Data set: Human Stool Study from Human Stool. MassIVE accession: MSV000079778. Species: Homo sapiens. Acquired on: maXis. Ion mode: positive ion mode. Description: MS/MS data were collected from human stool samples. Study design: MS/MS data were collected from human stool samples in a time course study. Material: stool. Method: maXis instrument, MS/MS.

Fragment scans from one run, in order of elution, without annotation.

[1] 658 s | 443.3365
mass RelativeIntensity
443.3345 100
441.3368 4
313.2862 3
290.0723 4
285.0734 4
207.0934 3
187.1465 7
185.1400 3
166.0946 12
165.0911 73
161.1311 3
159.1155 3
149.1022 6
137.0964 10
133.1011 3
129.0490 3
120.0898 4
107.0815 4

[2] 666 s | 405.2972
mass RelativeIntensity
387.2910 3
386.2761 3
205.1247 9
192.1132 5
191.1069 22
189.0933 3
178.0924 2
177.0935 3
175.1113 4
169.0286 4
165.0921 6
153.0802 3
152.0794 17
151.0759 100
150.0680 3
123.0808 6
112.9996 4
95.0881 3

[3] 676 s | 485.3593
mass RelativeIntensity
485.3592 100
483.3394 9
467.0565 4
357.3262 5
335.1806 5
323.2754 5
322.2807 6
293.1065 5
285.2141 5
257.2373 4
229.1955 5
191.0060 5
181.0328 5
169.0497 4
167.1047 7
141.1381 5
136.0728 5
91.0611 5

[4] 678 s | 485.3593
mass RelativeIntensity
485.3602 100
483.3603 5
412.1335 4
253.1983 4
251.1517 5
236.0336 4
213.1655 4
202.1811 5
200.0443 6
159.1129 5
155.0076 7
140.9919 4
137.0546 5
136.0755 17
135.1207 5
128.0731 4
125.0542 7
121.1048 4

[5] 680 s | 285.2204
mass RelativeIntensity
285.2184 100
231.1758 17
225.1273 16
223.1441 14
208.0941 14
201.1275 18
199.1504 15
189.1292 15
161.0974 22
159.0820 17
157.1000 16
145.1005 15
137.0976 14
135.1159 17
131.0835 16
128.0641 19
109.1035 18
107.0864 15

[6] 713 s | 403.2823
mass RelativeIntensity
403.2816 100
401.2972 18
401.2671 16
401.1685 11
345.2930 11
343.2640 10
337.2097 26
319.1884 13
247.9406 10
229.1253 10
229.0440 10
228.1394 10
227.0284 11
177.0832 10
165.0031 13
123.1279 13
121.1039 10
113.0610 16

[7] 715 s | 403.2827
mass RelativeIntensity
403.2817 100
355.9559 7
343.2618 10
320.2019 9
319.1949 9
319.0895 9
318.2131 7
299.1933 7
241.1609 7
219.1768 6
213.0160 6
210.1088 6
185.0127 8
180.0713 6
149.1331 6
144.9944 7
98.9624 6
97.9683 7

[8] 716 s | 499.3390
mass RelativeIntensity
499.3366 100
497.3577 12
487.0614 6
481.3127 6
405.3695 6
380.7732 6
301.8935 6
299.1988 6
283.2068 10
236.0609 6
223.1646 6
212.1016 6
197.0975 6
192.1146 9
169.0426 6
165.1269 7
155.0120 9
62.9066 6

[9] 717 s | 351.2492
mass RelativeIntensity
349.2697 31
337.2106 7
331.2732 7
313.2928 8
310.2113 9
309.2142 10
305.1001 6
277.2672 8
218.8797 7
193.1564 25
180.1462 30
179.1425 100
161.1298 11
135.0838 10
130.9844 7
123.0795 20
109.0651 7
107.0873 10

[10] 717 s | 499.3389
mass RelativeIntensity
499.3395 100
497.3540 11
482.3262 7
481.3567 11
460.1230 7
441.1900 7
396.2603 7
359.2298 8
345.2888 7
334.2386 8
303.2350 7
221.1499 10
201.0631 7
189.1642 7
149.0918 7
140.0704 7
125.0252 9
98.9847 7

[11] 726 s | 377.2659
mass RelativeIntensity
377.2661 100
225.0363 20
201.0025 24
191.0390 22
191.0043 28
186.0116 21
185.0137 25
184.9875 20
174.9879 35
172.9925 26
170.9954 20
165.0217 24
156.9776 25
155.0095 22
153.0202 34
152.9996 22
131.0005 23
113.0615 34

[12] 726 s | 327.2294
mass RelativeIntensity
327.2283 100
325.2560 10
325.1868 12
285.2781 12
246.8774 11
210.9280 10
202.9873 11
202.8627 10
195.1268 11
184.1243 15
177.1625 13
170.9657 10
168.9858 11
153.9635 10
140.9824 10
133.1006 10
130.9799 10
96.0849 10

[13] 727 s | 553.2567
mass RelativeIntensity
553.2531 100
551.3538 22
502.2828 12
432.3008 12
419.1888 13
368.3022 13
361.9705 12
287.1545 11
283.1501 11
281.1168 11
269.2207 11
267.1919 11
241.1611 12
161.1311 16
149.0977 11
142.9743 11
107.0869 14
99.0832 11

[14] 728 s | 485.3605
mass RelativeIntensity
485.3594 100
483.3423 13
466.3361 3
465.3420 6
406.7837 3
370.2044 2
337.1889 2
316.9947 2
315.0124 2
297.2012 2
281.8371 4
232.0076 3
189.0017 3
177.1677 4
175.1469 4
156.0273 3
153.0522 3
121.0982 2

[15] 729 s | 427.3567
mass RelativeIntensity
425.2851 10
412.3296 11
233.1513 10
219.1384 11
217.1559 9
205.1178 11
203.1059 11
191.1090 19
166.0945 29
165.0911 100
163.1096 13
161.1295 11
149.0935 23
137.0956 25
135.1218 15
135.0793 10
131.0927 10
120.0816 15

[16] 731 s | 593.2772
mass RelativeIntensity
593.2764 100
591.3930 6
535.2751 6
534.2592 8
533.2532 8
505.2397 6
489.2603 7
477.2761 6
475.2633 6
446.2066 5
402.2462 5
304.1082 5
302.3672 5
295.1385 6
253.1729 5
243.2089 5
104.1080 7
102.0713 6

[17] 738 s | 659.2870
mass RelativeIntensity
659.2855 100
657.3635 6
646.4109 5
641.3280 5
639.3184 7
583.2578 5
447.2593 5
419.4332 5
381.2897 9
377.2619 5
344.2151 7
335.1736 5
301.2104 5
301.1433 9
235.1214 5
231.0730 5
174.9944 5
132.0879 5

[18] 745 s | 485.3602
mass RelativeIntensity
485.3608 100
483.3359 8
431.3506 5
423.3256 6
276.7314 5
248.2002 6
241.1190 6
232.1740 8
231.2028 5
231.1589 12
228.2282 8
213.1538 8
209.9504 5
205.2051 5
167.1514 5
162.0179 5
149.1276 11
133.1018 5

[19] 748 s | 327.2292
mass RelativeIntensity
327.2269 100
312.3333 7
269.2272 7
263.8887 7
261.8905 11
244.8857 7
227.0836 8
222.1385 7
220.8635 7
202.0764 7
189.1206 10
180.1739 7
166.1762 8
166.0043 7
118.9619 7
110.0952 7
109.1067 8
108.0938 9

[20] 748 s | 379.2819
mass RelativeIntensity
379.2788 100
377.3003 12
361.1881 11
333.2801 11
306.8145 11
297.3143 12
281.1834 13
189.1616 11
161.0932 11
156.1366 11
155.0110 12
143.0075 12
139.9011 12
137.1313 11
135.0467 14
118.9944 12
113.0610 13
95.0855 11

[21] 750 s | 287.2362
mass RelativeIntensity
287.2338 100
285.2170 22
269.2251 18
240.8740 15
227.1815 19
213.1627 21
199.1474 25
185.1315 19
163.1499 17
163.1152 24
159.1146 25
149.1335 17
145.1009 22
133.0987 21
131.0878 17
119.0859 22
109.0998 23
107.0876 28

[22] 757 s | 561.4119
mass RelativeIntensity
561.4120 100
559.5246 17
559.2631 28
421.1062 11
403.0854 22
401.0638 17
354.1665 10
339.2480 23
337.2918 10
337.2385 12
311.2186 23
309.2006 10
297.9848 11
284.1971 12
283.1917 16
281.2273 11
278.2187 11
265.2534 25

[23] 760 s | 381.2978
mass RelativeIntensity
381.2940 24
213.0413 28
203.0228 32
201.0221 31
199.0267 74
199.0035 36
191.0024 37
189.0063 75
187.0050 53
185.0108 100
176.9864 29
174.9902 64
172.9913 25
170.9951 85
167.0352 32
153.0207 26
140.9872 26
131.0005 35

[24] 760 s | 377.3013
mass RelativeIntensity
225.0431 30
213.0412 31
203.0220 28
199.0266 58
199.0023 20
195.0677 24
189.0061 47
185.0470 24
185.0122 100
184.9857 42
181.0517 41
174.9896 45
170.9956 90
157.0176 24
156.9787 26
153.0207 24
152.9951 21
143.0002 23

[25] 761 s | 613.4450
mass RelativeIntensity
613.4413 100
611.4299 17
598.5037 8
597.4478 11
595.4318 11
517.4059 10
338.2417 11
335.2148 13
332.1938 13
329.2370 9
328.2329 21
327.2257 19
317.2091 8
275.1901 9
235.1040 11
165.1246 10
155.0829 9
149.1293 9

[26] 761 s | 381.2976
mass RelativeIntensity
203.0228 28
199.0253 42
199.0004 30
195.0670 34
191.0019 48
189.0059 100
187.0055 24
185.0099 100
184.9876 23
181.0521 51
174.9904 57
170.9948 66
167.0363 28
157.0179 28
153.0213 35
142.9977 36
140.9877 29
131.0001 50

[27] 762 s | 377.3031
mass RelativeIntensity
336.1885 25
227.0554 26
213.0430 25
199.0257 82
199.0038 26
189.0056 88
185.0098 100
184.9852 32
181.0533 36
179.0349 19
174.9895 23
170.9942 60
167.0375 29
167.0137 20
158.9918 19
156.9773 36
143.0013 38
131.0001 34

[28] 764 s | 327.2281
mass RelativeIntensity
327.2275 100
286.2623 10
284.2982 12
251.9059 15
248.2522 14
247.2445 10
240.8723 13
220.8657 17
215.1432 10
210.8902 10
187.0078 10
177.1637 10
162.0683 10
152.0504 10
151.1522 11
149.1282 9
98.1041 10
66.9567 12

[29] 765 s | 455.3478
mass RelativeIntensity
455.3470 100
453.3409 42
401.1262 34
306.2887 31
305.2796 46
209.1618 31
208.0335 36
201.0208 40
190.1030 58
189.1659 47
177.0900 41
165.0934 97
163.1184 32
149.0966 35
135.1158 31
112.9984 33
103.0535 34
91.8785 37

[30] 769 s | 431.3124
mass RelativeIntensity
431.3116 100
428.7365 14
415.3063 19
414.3431 22
385.1645 13
233.1257 14
225.1136 14
217.1214 16
216.1034 13
205.1218 22
189.0912 16
184.9827 17
177.0896 18
151.0755 86
150.1001 14
123.1188 16
119.0918 14
109.0650 13

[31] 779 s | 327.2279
mass RelativeIntensity
327.2283 100
325.2125 16
317.2595 11
288.1653 10
271.1970 10
262.1860 10
259.1405 12
235.9048 17
220.8631 19
217.8836 16
210.8809 10
179.0695 13
159.0017 11
137.1380 10
118.9691 10
115.9611 12
112.0789 11
108.0708 10

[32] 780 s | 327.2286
mass RelativeIntensity
327.2288 100
325.2063 19
266.1341 8
263.8884 8
261.8997 28
245.8790 12
244.8839 8
241.1113 10
235.8933 17
233.9036 14
230.8605 11
228.8912 11
222.8669 15
220.8710 11
217.8737 15
216.8844 12
215.8888 11
131.0844 8

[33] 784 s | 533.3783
mass RelativeIntensity
533.3812 19
531.3745 12
490.2834 13
484.8047 13
481.1527 12
476.2817 14
431.1110 21
409.3150 14
408.3156 39
407.3146 100
406.2825 12
395.0786 13
370.9848 12
238.1790 14
213.0376 12
193.1685 14
184.0784 12
165.0926 15

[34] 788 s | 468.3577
mass RelativeIntensity
468.3575 100
466.5272 59
465.3240 28
387.8106 28
321.2307 30
307.3786 27
305.2460 27
221.0850 27
211.0751 29
203.0212 32
197.0082 28
186.0985 36
182.9824 30
169.0504 29
165.0197 28
161.1310 45
157.1017 30
109.1044 31

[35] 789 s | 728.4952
mass RelativeIntensity
728.4954 100
710.3101 12
680.4692 10
621.4200 10
572.3361 9
563.3906 11
505.3291 19
503.3924 10
449.2990 12
447.2880 21
390.2549 9
389.2507 14
284.8160 9
233.1719 8
172.0069 8
166.0913 9
146.0903 9
117.0910 9

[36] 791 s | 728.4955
mass RelativeIntensity
728.4943 100
695.1458 8
631.1307 12
591.1611 10
563.3718 15
447.2852 8
442.3513 8
432.5152 10
390.2586 8
389.2460 11
372.2491 10
331.2117 9
313.1904 9
292.2392 8
182.0558 8
158.9131 9
157.1202 10
117.0913 23

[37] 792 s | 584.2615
mass RelativeIntensity
584.2596 7
569.2349 1
525.2518 2
301.1519 6
300.1414 20
299.1389 100
298.1276 2
297.1230 9
288.1436 3
287.1346 6
286.1297 23
271.1408 3
271.1075 4
269.1025 3
227.1169 5
221.1544 2
213.1005 2
211.0872 2

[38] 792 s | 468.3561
mass RelativeIntensity
468.3549 100
466.5361 11
466.5060 10
429.1692 17
397.2220 20
360.1939 13
343.1996 10
305.2821 20
261.1539 10
207.0296 11
199.0050 10
187.0096 10
186.0656 19
176.9885 16
167.1096 11
141.0033 10
119.0874 10
93.9823 10

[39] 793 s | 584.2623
mass RelativeIntensity
584.2582 6
301.1512 4
300.1412 19
299.1385 100
298.1301 3
297.1204 10
288.1415 2
287.1328 7
286.1306 21
285.1217 2
284.1103 2
271.1436 3
271.1058 2
269.1058 2
241.1275 2
227.1179 4
225.1025 2
213.0999 2

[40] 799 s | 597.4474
mass RelativeIntensity
597.4444 100
595.4316 40
595.3491 13
560.4657 16
443.2630 14
345.1805 15
318.2146 16
316.2010 19
312.3301 13
279.2310 14
273.1375 13
247.1285 12
197.1307 14
185.1351 11
184.1240 12
181.1610 17
165.0961 11
159.0809 12

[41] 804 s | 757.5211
mass RelativeIntensity
757.5170 100
755.4803 7
755.4430 7
749.0623 7
680.4667 7
679.4663 11
622.4193 9
563.3671 7
505.3337 18
449.2886 7
447.2934 7
371.2325 7
244.1618 5
233.1736 6
186.1203 9
157.1239 11
124.0822 5
117.0905 16

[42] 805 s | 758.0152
mass RelativeIntensity
758.0182 100
755.4347 6
621.4281 8
564.3860 12
563.3643 7
506.3341 5
505.3342 7
389.2516 10
331.2039 7
313.1982 8
255.1530 6
233.1734 7
197.1251 6
186.1199 10
175.1321 7
166.0885 5
157.1067 9
117.0925 11

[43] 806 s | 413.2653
mass RelativeIntensity
413.2620 100
411.4699 7
411.3381 10
398.7249 8
398.3519 7
303.1343 7
301.1428 51
249.1433 7
245.8972 7
212.0608 7
189.0142 52
183.1193 7
175.1124 7
171.0069 7
155.0627 7
145.1043 8
141.0954 8
107.0854 7

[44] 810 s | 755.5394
mass RelativeIntensity
652.9402 29
623.6740 28
623.4158 31
622.4107 35
564.3771 34
563.3708 32
547.3953 27
506.3411 26
505.3249 90
447.2901 100
402.2414 28
389.2529 99
387.2262 29
186.1228 46
184.8908 32
177.1172 53
175.1304 55
117.0895 75

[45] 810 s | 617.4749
mass RelativeIntensity
617.4753 100
615.4625 84
615.3916 38
540.0052 43
467.2921 20
455.9753 21
413.9666 34
339.2512 20
337.2905 20
337.2294 39
331.9672 20
299.1984 19
206.1569 24
204.9884 22
201.1616 19
191.0249 19
190.9727 20
105.0730 20

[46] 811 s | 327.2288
mass RelativeIntensity
327.2259 100
325.3275 11
325.2266 10
325.2013 10
309.2212 10
284.2914 14
263.2043 10
261.8965 11
261.8645 10
256.2631 17
245.9129 10
243.8870 19
238.8795 11
231.8749 17
222.8634 11
215.8871 24
210.9057 12
139.0676 9

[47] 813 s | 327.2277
mass RelativeIntensity
327.2287 100
325.2103 13
289.2192 9
284.2939 13
263.8851 9
262.8832 9
236.8921 9
235.8927 9
233.9108 12
227.9108 9
220.8723 14
219.8776 9
217.8845 10
202.8652 15
165.1170 12
128.9652 10
118.9639 11
117.9622 9

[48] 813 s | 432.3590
mass RelativeIntensity
415.1456 27
413.1987 27
392.3682 26
389.1540 27
358.2093 27
311.3114 28
192.1099 38
191.1074 85
187.0243 24
185.0612 27
165.0833 29
164.0834 100
155.0069 25
151.0750 80
149.0602 28
145.0996 24
135.0809 37
123.1475 25

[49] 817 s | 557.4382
mass RelativeIntensity
557.4378 100
554.0611 6
456.7135 5
401.3393 5
379.3195 5
318.2339 5
313.2643 5
305.1761 5
279.2314 5
248.9865 5
213.1621 5
213.1302 5
211.1441 5
197.1446 6
183.1273 5
163.1531 5
109.1065 5
107.0874 5

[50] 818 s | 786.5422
mass RelativeIntensity
786.5394 100
738.5006 7
737.4974 7
729.3638 5
679.4531 9
622.4172 6
621.4106 7
564.3773 11
563.3664 12
506.3397 6
505.3331 8
448.2948 5
447.2935 12
389.2461 9
332.2142 8
215.1402 8
186.1208 8
175.1337 15

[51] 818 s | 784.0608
mass RelativeIntensity
766.3413 34
680.4680 27
622.4186 41
621.4175 59
619.3922 25
563.3693 46
505.3369 96
503.3193 27
447.2958 53
429.2779 35
389.2552 27
313.1993 28
291.2104 40
233.1764 39
215.1506 42
176.1344 25
175.1334 100
157.1185 39

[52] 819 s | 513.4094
mass RelativeIntensity
513.4110 100
511.3490 4
497.8590 2
469.3742 3
425.3886 3
362.8288 3
333.1380 3
258.2773 3
256.2578 3
227.0563 3
201.9913 2
190.9974 2
185.1341 2
145.9772 2
142.0320 3
137.0100 3
129.0306 2
124.0867 3

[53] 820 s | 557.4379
mass RelativeIntensity
557.4395 100
555.4679 8
555.3963 8
481.2524 6
478.7005 6
428.3990 6
425.3394 7
404.0973 6
389.3539 6
308.0861 7
306.1840 6
284.8066 6
247.1050 6
223.1257 6
213.1593 6
155.1246 7
133.0999 6
133.0787 6

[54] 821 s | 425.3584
mass RelativeIntensity
425.3592 100
423.1761 5
223.1198 6
207.1341 4
191.0007 6
189.0135 11
187.0349 6
187.0158 4
186.1063 5
183.0440 5
175.0077 5
173.0001 4
169.0217 4
162.1163 4
160.0048 5
156.0196 5
141.9964 5
123.0548 4

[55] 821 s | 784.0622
mass RelativeIntensity
738.5045 32
737.5074 29
622.4209 40
564.3719 35
563.3802 39
561.3635 42
505.3359 71
447.2915 99
371.2422 40
331.2184 46
244.1658 31
234.1740 31
233.1768 39
186.1238 38
175.1316 89
157.1219 51
157.1003 49
117.0924 100

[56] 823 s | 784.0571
mass RelativeIntensity
737.5043 26
680.4592 36
679.4583 44
621.4177 63
603.4114 24
563.3702 75
506.3440 27
505.3359 100
447.2932 45
389.2464 54
371.2420 27
332.2108 29
313.1947 39
244.1770 23
233.1758 63
215.1434 33
175.1342 26
117.0903 83

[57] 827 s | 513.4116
mass RelativeIntensity
513.4131 100
511.4023 9
465.2966 7
383.8629 7
358.1493 7
357.1907 8
343.2233 8
285.1808 7
283.2694 8
257.2690 8
256.8228 7
235.1607 7
233.0834 7
199.1987 9
168.0361 8
127.1500 10
98.1356 8
63.9593 7

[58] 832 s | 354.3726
mass RelativeIntensity
354.3710 100
352.3516 5
338.7450 6
331.0805 5
311.2341 5
307.2005 5
285.2989 22
284.2940 51
256.1796 6
225.0420 5
207.1027 6
196.0577 7
172.1699 7
158.1677 6
144.1338 10
130.1189 6
121.0674 5
114.0891 5

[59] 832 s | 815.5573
mass RelativeIntensity
815.5572 100
795.5430 14
738.4957 10
621.4158 12
563.3732 12
506.3276 12
505.3336 17
447.2911 14
389.2524 9
301.2649 7
257.1349 8
244.1691 14
243.1092 7
235.1605 7
233.1764 13
186.1222 9
175.1335 15
118.0982 9

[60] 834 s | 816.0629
mass RelativeIntensity
816.0615 100
795.5416 7
738.5078 11
622.4291 9
621.4186 15
620.1049 7
564.3600 7
563.3768 19
505.3279 9
447.2830 13
371.2371 15
330.2021 9
233.1756 7
210.1085 7
186.1222 13
175.1329 23
157.1059 9
119.1157 7

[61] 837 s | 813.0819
mass RelativeIntensity
795.5334 27
737.4988 39
682.4696 31
621.4234 39
563.3849 36
506.3463 32
505.3305 49
448.2969 30
447.2893 48
390.2500 44
331.2140 30
273.6939 32
215.1412 44
186.1268 51
175.1316 75
157.1233 42
157.1009 100
117.0901 45

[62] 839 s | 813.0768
mass RelativeIntensity
809.5403 52
750.0089 36
737.5171 70
679.4554 48
621.4504 44
621.3954 47
505.3870 44
505.3291 46
447.2980 83
389.2569 40
331.2053 39
273.6937 46
235.1637 37
215.1515 37
186.1226 71
157.1218 100
117.1152 41
117.0958 45

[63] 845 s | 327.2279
mass RelativeIntensity
327.2291 100
325.2107 19
261.8903 17
243.8833 9
239.8996 8
238.9277 8
235.8950 11
230.8862 20
228.8968 11
220.8693 14
217.8839 8
194.8682 9
187.1055 9
169.0972 8
165.1124 8
158.1521 8
116.9690 8
98.9662 10

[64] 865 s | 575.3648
mass RelativeIntensity
575.3715 12
573.3900 10
572.4822 9
531.4149 9
496.3472 7
493.3578 8
491.3160 7
476.3558 41
475.3505 100
400.9543 9
378.0927 10
291.2096 9
273.1920 8
209.0553 59
177.0191 7
121.0629 8
105.0008 22
87.1119 9

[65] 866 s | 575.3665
mass RelativeIntensity
575.3710 24
572.4064 6
563.3496 6
493.3557 12
485.5044 8
476.3567 19
475.3474 100
460.3343 6
345.2079 6
319.2985 9
227.0641 7
210.0558 7
209.1040 7
209.0539 34
195.1490 6
175.1438 8
111.1192 7
105.0027 17

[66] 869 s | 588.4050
mass RelativeIntensity
585.3694 69
574.1007 71
563.3574 70
525.8411 56
451.0894 53
447.2949 100
429.7782 55
389.2522 55
380.7493 65
380.2329 56
351.7078 69
313.2044 55
291.1999 55
264.2747 55
203.8714 55
117.1066 69
111.1297 58
97.0966 52

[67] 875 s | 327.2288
mass RelativeIntensity
327.2295 100
325.2157 14
284.1938 12
281.1826 13
280.9061 15
251.9123 12
243.8828 20
235.8901 27
233.8959 17
215.8884 17
210.8754 15
202.8820 12
192.8719 14
190.9148 12
158.9623 12
150.0201 15
146.9152 12
143.0880 13

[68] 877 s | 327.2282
mass RelativeIntensity
327.2263 100
325.2170 20
311.2236 11
261.8974 15
251.9128 20
244.8790 11
240.8787 16
238.8820 13
233.9010 17
232.8567 15
230.8665 19
228.8891 11
215.8843 27
210.8797 21
202.8590 11
192.8755 11
162.1365 12
147.9120 12

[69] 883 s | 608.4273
mass RelativeIntensity
604.3371 57
576.0507 64
563.3784 100
506.3243 81
448.2896 86
447.2950 96
438.2807 94
389.2440 95
381.2422 58
351.2213 59
350.1998 62
345.1407 63
342.7261 60
325.2041 66
313.2025 63
301.0213 58
175.1308 77
136.0647 75

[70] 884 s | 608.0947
mass RelativeIntensity
603.4052 59
526.3617 58
506.3439 69
496.3433 54
447.4115 53
438.7788 63
438.2907 79
438.2840 85
409.2840 98
389.2533 100
369.2329 51
342.1559 53
215.1390 89
157.1065 58
139.1144 56
119.0115 59
117.0904 76
109.1044 50

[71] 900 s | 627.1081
mass RelativeIntensity
625.4954 37
625.2866 36
622.4319 46
621.4203 45
554.3685 31
504.3229 33
467.7937 37
467.3110 56
448.2998 41
447.2902 79
438.8492 42
438.7743 33
438.2802 100
390.2437 32
351.7181 33
291.2129 36
206.1449 32
197.1078 31

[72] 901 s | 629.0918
mass RelativeIntensity
629.0902 100
525.8708 30
506.3453 20
505.3307 20
468.2890 21
467.2916 23
447.2947 38
438.7895 32
409.2574 24
389.2485 34
381.2598 20
293.6880 24
273.1888 27
233.1750 21
203.0915 23
177.1196 22
157.1013 36
117.0932 25

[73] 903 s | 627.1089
mass RelativeIntensity
603.3746 61
563.3871 57
553.1863 61
505.3421 100
497.3400 63
487.3092 64
467.8074 70
459.3168 62
438.8044 72
399.1377 54
381.2459 100
380.2439 88
332.2061 96
313.1971 55
273.1876 55
233.1729 75
175.1322 57
118.0982 56

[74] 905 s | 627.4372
mass RelativeIntensity
624.8305 49
575.2632 51
495.8426 48
458.3178 63
447.2896 100
409.2483 52
400.2631 43
389.2536 96
380.2460 76
351.7151 43
351.2137 57
350.6944 45
322.7052 46
313.2137 70
313.1916 55
233.1752 70
186.1182 47
175.1332 45
